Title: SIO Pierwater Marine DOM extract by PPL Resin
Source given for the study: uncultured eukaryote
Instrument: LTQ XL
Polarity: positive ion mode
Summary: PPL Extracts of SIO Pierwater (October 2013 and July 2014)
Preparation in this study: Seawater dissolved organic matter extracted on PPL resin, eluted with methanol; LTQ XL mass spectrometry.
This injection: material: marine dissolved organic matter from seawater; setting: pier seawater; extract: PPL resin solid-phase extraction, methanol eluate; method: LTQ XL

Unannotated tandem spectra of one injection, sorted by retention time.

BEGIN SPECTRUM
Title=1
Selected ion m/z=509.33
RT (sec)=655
m/z|RelativeIntensity
491.264|62
479.355|7
478.291|5
477.306|100
476.516|6
473.422|8
465.372|31
463.403|6
459.322|5
449.262|27
447.316|15
435.192|22
433.345|9
421.327|13
419.317|6
405.282|5
381.140|8
379.184|6
END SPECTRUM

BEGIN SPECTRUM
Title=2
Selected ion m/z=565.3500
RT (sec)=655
m/z|RelativeIntensity
547.351|46
546.646|8
537.306|7
533.289|100
529.424|5
521.374|30
519.406|5
505.210|32
503.334|18
491.295|21
489.261|7
477.458|8
463.361|5
461.366|6
437.296|6
433.373|5
421.365|5
419.314|5
END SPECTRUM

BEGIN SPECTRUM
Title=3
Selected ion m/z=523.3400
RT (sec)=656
m/z|RelativeIntensity
506.365|6
505.360|57
493.300|6
492.457|5
491.309|100
490.481|17
487.308|9
479.291|28
463.314|33
461.314|16
459.158|5
449.330|20
435.425|15
434.429|26
421.335|6
419.260|8
395.384|6
377.405|5
END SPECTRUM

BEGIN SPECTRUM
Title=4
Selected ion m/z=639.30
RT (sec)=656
m/z|RelativeIntensity
622.572|7
621.348|65
620.417|21
609.405|5
608.338|6
607.355|100
606.374|38
603.379|14
595.414|24
594.594|10
579.400|22
578.379|6
577.353|11
575.382|5
565.349|19
551.423|6
535.292|6
511.432|11
END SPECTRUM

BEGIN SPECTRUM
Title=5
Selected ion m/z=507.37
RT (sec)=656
m/z|RelativeIntensity
489.306|54
479.200|5
477.344|7
476.260|5
475.234|100
471.346|5
463.260|35
461.306|5
457.375|6
447.408|22
445.308|15
433.286|20
431.287|10
419.386|8
405.296|6
403.221|7
379.306|6
361.232|5
END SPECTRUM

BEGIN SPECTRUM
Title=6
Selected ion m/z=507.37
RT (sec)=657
m/z|RelativeIntensity
490.387|5
489.265|59
477.303|8
476.295|6
475.282|100
471.336|9
463.282|25
461.386|6
457.266|6
447.292|31
445.265|17
433.220|18
431.383|10
419.335|10
405.324|7
403.312|6
379.287|7
361.431|5
END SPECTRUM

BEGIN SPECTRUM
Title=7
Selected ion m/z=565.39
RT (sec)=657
m/z|RelativeIntensity
548.439|7
547.348|59
535.401|6
534.262|7
533.307|100
529.277|8
521.333|25
519.402|5
515.429|5
505.350|22
503.338|12
501.283|5
491.331|15
489.267|10
477.375|7
475.399|6
461.345|6
437.401|7
END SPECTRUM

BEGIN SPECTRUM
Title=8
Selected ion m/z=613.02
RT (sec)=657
m/z|RelativeIntensity
595.390|88
594.401|72
581.318|100
580.404|82
577.424|18
576.322|17
569.400|25
568.483|28
567.496|14
553.353|31
552.365|21
551.361|18
550.321|12
539.435|17
538.356|15
537.339|15
536.418|11
485.419|12
END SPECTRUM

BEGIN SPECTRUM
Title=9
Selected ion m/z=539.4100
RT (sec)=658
m/z|RelativeIntensity
521.260|60
509.421|7
508.348|5
507.276|100
503.328|13
495.336|28
489.317|5
481.331|5
480.259|6
479.274|37
477.340|12
465.260|23
463.343|7
451.324|9
449.371|6
435.332|6
411.338|7
379.344|5
END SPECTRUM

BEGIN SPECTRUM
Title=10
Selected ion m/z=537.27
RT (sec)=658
m/z|RelativeIntensity
520.456|5
519.322|62
518.427|32
507.441|10
505.291|100
504.402|35
501.422|10
493.341|24
492.421|6
477.333|21
475.314|17
463.385|19
462.457|5
461.376|8
449.340|9
433.304|7
421.268|5
409.336|8
END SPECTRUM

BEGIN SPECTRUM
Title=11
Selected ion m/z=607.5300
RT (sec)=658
m/z|RelativeIntensity
590.377|8
589.377|58
577.376|6
576.424|8
575.382|100
571.216|9
563.454|27
548.339|5
547.349|24
545.348|11
533.365|16
531.356|11
519.417|11
505.374|5
503.258|6
501.590|6
479.226|11
477.371|4
END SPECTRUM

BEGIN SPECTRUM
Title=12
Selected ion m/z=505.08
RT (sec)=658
m/z|RelativeIntensity
487.286|73
486.430|38
477.387|9
473.295|100
472.484|55
469.354|10
461.326|52
460.364|12
459.252|8
447.375|7
445.284|32
443.338|19
431.324|22
429.281|12
417.262|11
403.339|8
401.385|8
377.391|12
END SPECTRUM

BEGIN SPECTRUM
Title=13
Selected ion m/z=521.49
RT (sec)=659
m/z|RelativeIntensity
504.478|12
503.345|58
493.348|5
491.373|5
490.372|11
489.340|100
485.278|7
477.332|37
475.417|5
471.347|5
462.406|6
461.230|27
459.278|16
447.262|14
445.332|8
433.230|9
417.346|7
393.358|9
END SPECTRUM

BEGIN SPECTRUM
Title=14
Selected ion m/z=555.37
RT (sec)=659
m/z|RelativeIntensity
537.380|59
536.766|20
525.415|9
524.299|8
523.283|100
519.384|8
511.231|28
505.322|7
497.353|6
495.373|37
493.385|14
491.360|8
481.354|23
479.384|7
467.378|10
453.312|7
451.187|8
423.341|8
END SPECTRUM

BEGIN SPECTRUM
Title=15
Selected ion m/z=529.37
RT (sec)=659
m/z|RelativeIntensity
512.437|8
511.311|69
501.319|12
499.306|10
497.230|100
493.393|18
491.295|6
485.258|32
479.243|5
469.205|44
467.402|15
455.296|22
453.347|9
441.289|11
439.238|9
425.402|6
415.308|5
401.326|6
END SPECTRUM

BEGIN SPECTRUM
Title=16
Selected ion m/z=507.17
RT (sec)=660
m/z|RelativeIntensity
489.277|74
488.294|16
475.252|100
474.474|29
471.320|7
463.396|35
462.546|8
461.364|6
457.257|7
447.306|28
446.306|6
445.356|16
433.335|15
431.316|7
419.380|8
405.300|7
403.155|7
379.276|9
END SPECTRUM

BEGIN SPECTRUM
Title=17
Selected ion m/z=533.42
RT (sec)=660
m/z|RelativeIntensity
516.402|8
515.286|48
514.593|4
505.425|5
503.422|6
502.231|11
501.229|100
497.323|10
489.304|35
483.344|5
473.276|21
471.344|15
459.360|13
457.272|5
445.245|10
431.119|9
405.356|8
401.335|6
END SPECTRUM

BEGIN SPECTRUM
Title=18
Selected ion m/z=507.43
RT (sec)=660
m/z|RelativeIntensity
490.308|7
489.260|52
479.160|5
477.341|7
476.312|11
475.236|100
471.201|8
464.349|5
463.233|36
461.363|5
447.303|28
445.286|17
433.332|13
431.317|10
419.366|8
405.414|7
403.290|5
379.284|7
END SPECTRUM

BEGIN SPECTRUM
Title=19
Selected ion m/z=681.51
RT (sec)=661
m/z|RelativeIntensity
664.384|6
663.446|47
662.841|24
651.573|5
650.498|11
649.284|100
645.479|12
637.476|25
631.292|6
622.342|6
621.359|16
619.417|7
607.512|9
606.811|4
605.452|5
593.511|5
553.429|10
549.472|5
END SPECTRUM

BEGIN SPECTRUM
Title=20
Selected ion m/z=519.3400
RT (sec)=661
m/z|RelativeIntensity
502.425|5
501.301|65
491.307|8
489.396|5
488.368|6
487.267|100
483.363|10
476.344|5
475.285|50
469.388|5
459.298|32
457.269|20
445.289|24
443.329|9
433.172|5
431.250|11
427.429|6
391.203|8
END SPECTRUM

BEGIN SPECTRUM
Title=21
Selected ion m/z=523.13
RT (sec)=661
m/z|RelativeIntensity
505.282|68
504.347|62
491.276|100
490.349|75
487.380|11
486.396|9
479.359|32
478.351|14
477.331|7
463.378|26
462.336|11
461.291|13
459.209|8
449.371|14
448.328|9
435.331|13
434.432|19
395.364|10
END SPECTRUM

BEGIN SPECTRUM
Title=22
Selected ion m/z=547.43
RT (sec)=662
m/z|RelativeIntensity
529.269|70
519.385|8
517.369|7
516.256|7
515.297|100
511.387|7
503.284|45
487.354|29
485.389|23
473.206|19
471.354|9
461.426|5
459.309|13
457.320|7
431.372|6
419.390|9
417.348|6
401.306|5
END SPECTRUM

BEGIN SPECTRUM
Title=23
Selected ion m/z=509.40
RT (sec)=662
m/z|RelativeIntensity
491.313|61
479.401|6
478.274|9
477.261|100
473.393|8
465.231|28
463.292|6
459.300|6
451.271|5
449.253|36
447.359|14
435.350|22
433.397|7
421.353|12
407.316|7
405.248|6
381.257|5
377.311|6
END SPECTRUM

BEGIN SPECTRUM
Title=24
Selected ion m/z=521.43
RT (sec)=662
m/z|RelativeIntensity
504.349|14
503.272|56
490.296|13
489.277|100
485.238|9
477.281|33
475.268|6
471.381|6
462.354|7
461.426|18
460.754|8
459.241|13
448.262|5
447.274|18
445.368|7
433.268|8
419.305|6
393.397|7
END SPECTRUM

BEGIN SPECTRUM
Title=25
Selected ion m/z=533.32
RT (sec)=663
m/z|RelativeIntensity
515.316|71
514.337|15
505.320|7
503.353|7
501.316|100
497.433|12
489.289|37
488.314|5
483.268|6
473.320|24
471.192|18
459.356|14
457.109|10
447.299|5
445.341|9
443.329|5
405.262|10
401.325|8
END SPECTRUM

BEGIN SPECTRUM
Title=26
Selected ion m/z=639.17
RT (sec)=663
m/z|RelativeIntensity
621.357|65
620.393|29
611.388|7
607.389|100
606.417|39
603.386|12
595.508|29
594.425|7
589.343|10
579.400|23
578.381|9
577.510|15
575.473|7
565.441|10
564.425|8
563.365|7
535.380|8
511.351|9
END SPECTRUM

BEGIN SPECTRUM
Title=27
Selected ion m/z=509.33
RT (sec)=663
m/z|RelativeIntensity
491.239|61
479.355|8
477.205|100
473.371|11
465.289|31
459.328|5
451.276|5
449.289|37
447.304|17
445.220|5
435.362|22
433.188|9
421.271|13
419.283|7
407.392|6
405.171|8
381.354|6
363.275|5
END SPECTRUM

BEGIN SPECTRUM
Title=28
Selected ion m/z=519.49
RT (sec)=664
m/z|RelativeIntensity
502.253|10
501.261|58
489.364|6
488.240|11
487.276|100
483.299|9
475.236|39
473.358|6
469.295|6
459.273|23
457.273|15
445.251|15
443.200|8
431.316|11
417.382|5
415.192|6
403.374|5
391.307|7
END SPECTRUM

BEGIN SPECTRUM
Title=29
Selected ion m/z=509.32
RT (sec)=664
m/z|RelativeIntensity
491.272|57
481.304|5
479.379|7
477.241|100
473.282|9
465.240|33
463.286|8
459.289|7
449.299|32
447.277|15
445.205|6
435.262|21
433.228|9
421.280|8
407.383|7
405.220|9
381.248|8
377.286|5
END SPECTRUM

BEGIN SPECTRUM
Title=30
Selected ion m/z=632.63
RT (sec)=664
m/z|RelativeIntensity
615.484|27
614.402|67
602.470|8
601.340|41
600.348|100
596.340|17
589.416|18
588.371|31
587.493|8
573.341|14
572.443|22
571.428|10
570.504|11
559.359|10
558.386|18
556.426|10
545.559|8
544.437|9
END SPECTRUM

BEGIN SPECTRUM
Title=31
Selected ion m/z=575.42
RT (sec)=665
m/z|RelativeIntensity
558.455|11
557.343|89
547.365|7
545.348|11
544.409|10
543.379|100
539.319|11
531.363|52
515.328|45
513.369|16
501.343|22
499.382|15
487.392|10
471.420|10
447.422|12
443.312|10
431.230|8
427.118|16
END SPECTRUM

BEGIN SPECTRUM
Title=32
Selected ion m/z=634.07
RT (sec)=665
m/z|RelativeIntensity
616.471|60
615.487|79
602.410|99
601.399|100
598.479|13
597.578|9
590.445|29
589.452|41
584.496|10
583.409|8
574.381|16
573.421|21
572.427|14
571.369|14
560.328|11
559.423|18
531.439|8
506.477|9
END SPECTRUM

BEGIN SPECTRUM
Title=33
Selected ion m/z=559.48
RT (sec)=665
m/z|RelativeIntensity
542.385|12
541.326|78
528.243|9
527.298|100
523.423|15
516.337|9
515.298|60
509.371|9
499.347|29
497.351|14
487.425|8
485.372|18
483.241|15
471.349|10
457.479|8
431.367|8
427.223|9
413.091|9
END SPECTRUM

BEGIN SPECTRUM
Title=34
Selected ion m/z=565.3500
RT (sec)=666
m/z|RelativeIntensity
548.433|5
547.439|54
546.682|8
535.349|5
534.293|6
533.298|100
529.399|10
521.392|33
515.267|5
505.226|35
503.262|14
491.404|20
489.369|10
477.323|10
475.407|5
463.226|9
461.373|7
437.273|5
END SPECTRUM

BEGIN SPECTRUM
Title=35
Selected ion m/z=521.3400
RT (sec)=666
m/z|RelativeIntensity
504.415|7
503.336|63
502.362|14
491.401|5
490.386|8
489.305|100
488.459|16
485.239|8
477.297|38
461.216|28
459.341|13
447.277|20
445.309|10
433.347|8
419.279|6
417.371|6
393.332|9
375.359|5
END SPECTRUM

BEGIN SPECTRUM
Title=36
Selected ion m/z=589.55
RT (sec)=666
m/z|RelativeIntensity
572.441|21
571.402|100
561.366|8
559.382|11
558.267|17
557.266|100
553.348|8
545.435|47
529.414|32
527.511|15
515.321|25
513.294|11
501.359|14
476.520|18
475.391|9
461.376|13
363.370|10
362.366|8
END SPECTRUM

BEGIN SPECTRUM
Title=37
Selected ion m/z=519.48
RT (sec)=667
m/z|RelativeIntensity
502.386|10
501.294|65
491.260|6
489.349|10
488.281|13
487.277|100
483.326|11
475.231|39
469.276|6
460.302|6
459.150|25
457.381|16
445.320|15
443.434|10
431.228|12
417.260|7
415.358|6
391.360|8
END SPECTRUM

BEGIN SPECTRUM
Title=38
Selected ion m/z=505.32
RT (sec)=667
m/z|RelativeIntensity
488.419|7
487.320|61
486.480|5
475.421|5
473.245|100
469.328|9
461.330|41
459.288|8
445.324|31
443.376|13
431.296|18
429.387|12
417.342|9
403.361|6
401.291|6
389.281|5
377.316|8
345.241|5
END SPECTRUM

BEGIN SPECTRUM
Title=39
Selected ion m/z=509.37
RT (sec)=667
m/z|RelativeIntensity
492.416|8
491.327|57
481.314|5
478.332|7
477.252|100
473.227|8
465.394|28
463.332|8
449.309|29
447.289|15
435.414|22
433.333|8
421.365|11
407.383|5
405.238|9
381.245|5
363.282|5
349.294|5
END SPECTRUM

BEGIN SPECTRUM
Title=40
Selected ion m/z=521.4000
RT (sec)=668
m/z|RelativeIntensity
504.381|7
503.226|60
491.238|5
489.254|100
485.227|7
477.227|34
475.267|5
471.228|5
461.250|27
459.189|16
457.218|5
447.230|22
445.411|6
433.302|10
417.427|6
393.350|8
389.140|5
375.256|5
END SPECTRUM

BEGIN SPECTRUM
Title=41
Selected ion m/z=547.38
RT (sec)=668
m/z|RelativeIntensity
530.295|10
529.303|62
519.389|9
516.335|11
515.282|100
511.395|10
504.445|6
503.286|38
497.413|6
487.304|30
485.273|15
473.179|15
471.350|10
459.229|12
455.261|5
445.341|5
443.327|5
419.250|5
END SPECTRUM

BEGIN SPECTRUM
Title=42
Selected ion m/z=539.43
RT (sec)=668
m/z|RelativeIntensity
521.259|57
511.318|6
509.443|7
508.242|6
507.308|100
503.512|6
495.355|28
489.281|8
479.330|31
477.307|10
475.258|5
465.278|22
463.279|7
451.272|13
449.384|5
437.380|7
435.350|8
411.315|6
END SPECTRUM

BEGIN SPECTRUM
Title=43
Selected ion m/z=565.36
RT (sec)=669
m/z|RelativeIntensity
547.273|51
537.341|6
535.453|5
533.310|100
529.291|7
521.258|30
519.412|5
515.362|5
505.372|30
503.374|9
501.421|5
491.307|22
489.293|6
477.431|9
461.297|6
445.398|4
433.376|5
421.370|4
END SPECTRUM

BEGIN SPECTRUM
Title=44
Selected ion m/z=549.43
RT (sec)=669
m/z|RelativeIntensity
532.328|6
531.293|62
521.357|6
518.357|8
517.318|100
513.237|8
505.262|39
503.362|7
489.275|31
487.304|14
475.325|21
473.274|8
461.323|8
459.339|6
447.361|7
445.377|7
421.367|6
417.438|6
END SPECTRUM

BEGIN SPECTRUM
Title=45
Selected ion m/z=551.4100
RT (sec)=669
m/z|RelativeIntensity
534.470|9
533.407|68
521.306|6
520.247|11
519.256|100
515.311|10
507.337|33
505.215|7
501.346|6
492.323|6
491.298|33
489.402|17
477.364|22
475.360|8
463.323|11
447.366|7
423.357|7
419.171|6
END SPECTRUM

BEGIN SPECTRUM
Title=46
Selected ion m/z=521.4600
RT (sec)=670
m/z|RelativeIntensity
504.377|10
503.304|67
493.375|5
491.426|5
490.301|13
489.276|100
485.289|11
477.317|40
461.320|25
459.273|14
457.172|4
447.378|14
445.210|9
433.404|10
419.322|6
393.286|9
389.219|5
363.236|4
END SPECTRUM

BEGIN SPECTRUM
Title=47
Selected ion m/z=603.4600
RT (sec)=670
m/z|RelativeIntensity
586.417|8
585.327|59
575.465|5
573.466|7
572.299|14
571.301|100
567.330|14
559.351|40
553.456|8
543.395|19
541.442|11
529.425|18
527.418|6
515.320|10
501.394|5
499.364|6
475.254|11
457.353|5
END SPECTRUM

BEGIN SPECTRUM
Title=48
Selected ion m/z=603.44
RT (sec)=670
m/z|RelativeIntensity
586.357|6
585.386|65
575.457|8
573.505|11
572.337|12
571.319|100
567.327|10
560.482|7
559.300|46
557.343|6
544.402|7
543.348|29
541.299|14
529.384|18
527.364|13
515.350|10
501.455|6
475.465|8
END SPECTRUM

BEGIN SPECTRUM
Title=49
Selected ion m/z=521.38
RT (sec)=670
m/z|RelativeIntensity
504.317|11
503.339|52
502.721|8
491.401|6
490.322|6
489.304|100
485.358|8
477.362|30
475.252|6
471.374|5
461.299|22
459.242|18
447.360|16
445.335|11
433.393|9
419.323|5
417.372|6
393.379|6
END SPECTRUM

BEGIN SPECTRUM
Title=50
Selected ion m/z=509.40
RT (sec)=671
m/z|RelativeIntensity
492.316|5
491.304|57
481.299|5
478.297|5
477.274|100
473.318|9
465.317|24
463.252|4
449.274|29
447.405|16
445.247|5
435.371|17
433.372|6
421.404|9
407.349|6
405.360|6
381.291|7
363.274|5
END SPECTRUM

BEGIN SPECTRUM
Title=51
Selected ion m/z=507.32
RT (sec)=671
m/z|RelativeIntensity
490.291|5
489.217|70
479.269|7
477.304|5
476.244|7
475.185|100
471.219|9
463.430|26
461.314|6
457.332|5
448.360|6
447.360|25
445.373|12
443.273|5
433.369|18
431.298|11
419.230|6
403.300|4
END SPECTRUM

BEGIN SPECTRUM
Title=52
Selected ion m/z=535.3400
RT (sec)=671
m/z|RelativeIntensity
517.346|51
507.294|7
505.319|5
503.259|100
499.357|6
491.314|32
489.332|6
485.300|5
475.229|32
473.397|14
471.263|6
461.381|22
459.378|12
449.252|5
447.394|8
433.438|5
431.267|9
407.409|6
END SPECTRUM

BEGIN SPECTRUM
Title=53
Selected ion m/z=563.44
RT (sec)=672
m/z|RelativeIntensity
545.280|53
535.333|6
532.245|5
531.232|100
527.309|10
519.328|37
517.352|6
503.264|23
501.296|13
489.326|18
487.392|9
475.358|9
473.402|5
461.308|5
459.367|5
457.290|5
435.276|8
431.261|5
END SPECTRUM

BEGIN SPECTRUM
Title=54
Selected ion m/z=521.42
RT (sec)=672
m/z|RelativeIntensity
504.428|9
503.387|58
493.380|5
491.345|6
490.271|12
489.319|100
477.367|32
471.252|6
462.325|6
461.356|23
459.295|19
447.193|18
445.192|8
433.174|11
419.281|7
417.355|6
393.269|9
361.390|5
END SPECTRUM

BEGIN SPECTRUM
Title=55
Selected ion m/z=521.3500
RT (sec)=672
m/z|RelativeIntensity
504.455|6
503.370|70
502.576|15
491.498|6
490.405|7
489.324|100
488.586|22
485.447|9
477.316|42
475.465|9
461.302|26
459.322|16
447.263|19
445.339|9
433.373|10
417.320|7
393.352|10
391.219|5
END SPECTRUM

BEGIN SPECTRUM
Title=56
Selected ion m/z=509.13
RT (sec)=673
m/z|RelativeIntensity
491.300|61
490.301|17
479.275|6
477.233|100
476.270|21
473.242|9
465.312|23
463.348|6
459.326|7
449.319|25
448.540|6
447.303|12
445.276|5
435.260|18
433.345|8
421.268|8
405.330|6
381.329|6
END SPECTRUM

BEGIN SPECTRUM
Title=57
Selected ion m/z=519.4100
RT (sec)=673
m/z|RelativeIntensity
502.361|9
501.285|66
491.400|8
489.348|9
488.309|8
487.310|100
483.398|9
475.296|49
473.391|6
461.366|7
459.249|30
457.399|14
445.280|16
443.448|7
431.330|10
415.311|6
391.338|5
373.297|5
END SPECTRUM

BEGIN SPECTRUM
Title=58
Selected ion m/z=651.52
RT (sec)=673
m/z|RelativeIntensity
634.464|12
633.446|53
632.743|11
623.451|5
621.408|5
620.378|17
619.361|100
615.381|11
608.474|5
607.385|27
601.308|7
592.375|6
591.265|20
589.430|13
577.399|12
575.386|7
563.363|7
523.280|10
END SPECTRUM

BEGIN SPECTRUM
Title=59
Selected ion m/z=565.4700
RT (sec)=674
m/z|RelativeIntensity
548.402|6
547.294|73
537.298|6
535.348|7
534.370|11
533.268|100
529.519|8
521.354|33
519.363|6
515.322|5
505.415|33
503.321|14
491.416|23
489.341|11
477.234|11
475.441|8
437.306|7
419.195|7
END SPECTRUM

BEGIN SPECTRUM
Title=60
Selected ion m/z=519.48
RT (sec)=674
m/z|RelativeIntensity
502.399|9
501.302|62
491.224|9
489.418|5
488.317|8
487.294|100
483.331|10
475.373|36
473.383|8
469.329|5
459.320|30
457.373|16
445.345|17
443.194|7
431.298|11
415.285|5
391.388|8
387.283|5
END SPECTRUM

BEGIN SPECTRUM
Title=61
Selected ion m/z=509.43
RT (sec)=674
m/z|RelativeIntensity
491.360|57
478.386|6
477.314|100
473.267|12
465.331|29
463.310|5
459.313|5
451.354|6
449.245|44
447.438|13
435.278|29
433.334|10
421.317|8
407.358|6
405.328|4
377.252|6
363.122|5
349.179|6
END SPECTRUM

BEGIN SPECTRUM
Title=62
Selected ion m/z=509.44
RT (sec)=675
m/z|RelativeIntensity
492.352|14
491.292|61
478.267|26
477.286|100
473.331|10
466.233|6
465.263|24
463.266|6
459.159|6
450.274|8
449.319|29
447.266|14
445.298|7
435.351|14
433.370|6
421.355|8
405.334|7
381.354|7
END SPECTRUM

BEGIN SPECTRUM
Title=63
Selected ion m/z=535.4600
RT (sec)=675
m/z|RelativeIntensity
518.293|5
517.308|64
507.468|5
505.308|7
504.275|7
503.288|100
499.387|8
491.300|33
489.433|5
475.263|29
473.297|16
461.302|20
459.349|10
447.408|9
445.407|4
433.338|4
431.237|6
407.386|7
END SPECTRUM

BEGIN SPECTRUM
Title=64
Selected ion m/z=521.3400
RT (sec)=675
m/z|RelativeIntensity
504.490|7
503.340|61
502.612|15
491.355|6
490.309|5
489.328|100
488.444|15
485.329|8
477.298|36
471.216|6
461.358|22
459.442|14
458.770|5
447.413|18
445.155|12
433.402|8
417.318|5
393.311|10
END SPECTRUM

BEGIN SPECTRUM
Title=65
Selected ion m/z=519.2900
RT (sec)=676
m/z|RelativeIntensity
501.353|79
500.462|27
489.391|7
487.302|100
486.357|23
483.393|10
475.426|47
474.567|11
473.534|7
469.357|7
459.475|18
458.838|13
457.358|20
445.365|20
443.352|10
431.406|12
415.302|8
391.371|9
END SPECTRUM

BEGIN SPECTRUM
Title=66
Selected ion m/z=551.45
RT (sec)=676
m/z|RelativeIntensity
534.385|6
533.244|49
521.216|5
520.221|6
519.287|100
515.363|8
507.319|26
505.278|5
492.258|5
491.314|31
489.296|16
477.425|18
475.352|7
463.317|7
461.354|5
449.321|5
447.313|6
423.318|5
END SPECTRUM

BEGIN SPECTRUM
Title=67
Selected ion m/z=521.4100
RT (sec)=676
m/z|RelativeIntensity
504.451|7
503.333|58
502.577|8
491.393|5
490.279|7
489.261|100
485.357|8
477.330|34
475.280|6
461.384|23
459.246|16
447.234|15
445.369|10
433.168|9
417.432|6
403.301|5
393.304|8
389.288|5
END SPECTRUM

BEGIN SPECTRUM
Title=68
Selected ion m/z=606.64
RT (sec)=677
m/z|RelativeIntensity
589.320|37
588.343|63
578.429|8
575.338|63
574.342|100
571.393|8
570.405|10
563.417|17
562.348|29
556.346|9
547.465|16
546.552|20
545.497|16
544.364|9
533.350|19
532.354|14
531.383|8
530.371|8
END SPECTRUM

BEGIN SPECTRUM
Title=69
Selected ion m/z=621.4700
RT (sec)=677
m/z|RelativeIntensity
604.354|11
603.358|54
593.422|7
590.436|12
589.340|100
585.327|11
578.473|7
577.484|25
571.344|8
561.304|33
559.338|14
547.344|15
545.508|9
533.540|8
519.367|5
515.424|4
503.201|5
391.348|5
END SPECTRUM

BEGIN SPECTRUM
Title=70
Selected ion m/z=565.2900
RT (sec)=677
m/z|RelativeIntensity
547.420|51
546.651|11
537.198|6
535.411|9
533.281|100
529.302|8
521.314|29
507.361|7
505.261|32
503.482|9
491.384|22
489.166|12
477.386|8
475.220|7
461.292|10
437.281|6
419.322|7
375.234|6
END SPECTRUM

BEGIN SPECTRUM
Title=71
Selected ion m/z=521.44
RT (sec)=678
m/z|RelativeIntensity
504.395|13
503.293|56
493.294|5
491.418|5
490.335|15
489.299|100
485.309|9
478.396|5
477.302|34
471.370|6
462.344|5
461.280|19
459.338|11
447.215|17
445.509|7
433.392|8
419.325|6
393.369|6
END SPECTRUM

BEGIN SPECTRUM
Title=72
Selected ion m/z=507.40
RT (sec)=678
m/z|RelativeIntensity
490.411|6
489.319|69
477.373|8
476.391|7
475.263|100
471.290|10
463.297|34
461.206|6
457.301|6
447.203|29
445.314|12
433.278|16
431.282|9
419.342|7
405.307|6
403.323|8
379.315|7
347.222|5
END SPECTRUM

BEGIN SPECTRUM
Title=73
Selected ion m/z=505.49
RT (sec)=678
m/z|RelativeIntensity
488.424|10
487.321|59
477.377|5
475.461|7
474.396|13
473.319|100
469.336|10
461.280|39
459.350|6
447.277|6
445.260|26
443.299|14
441.280|6
431.336|16
429.347|10
417.361|11
403.379|5
401.313|7
END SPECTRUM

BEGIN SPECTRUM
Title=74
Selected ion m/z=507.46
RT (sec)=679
m/z|RelativeIntensity
490.275|9
489.314|58
477.373|7
476.305|13
475.235|100
471.342|6
463.332|32
448.263|6
447.211|30
445.340|14
433.356|15
431.202|11
419.388|9
417.198|5
403.372|6
379.386|6
375.162|6
361.208|5
END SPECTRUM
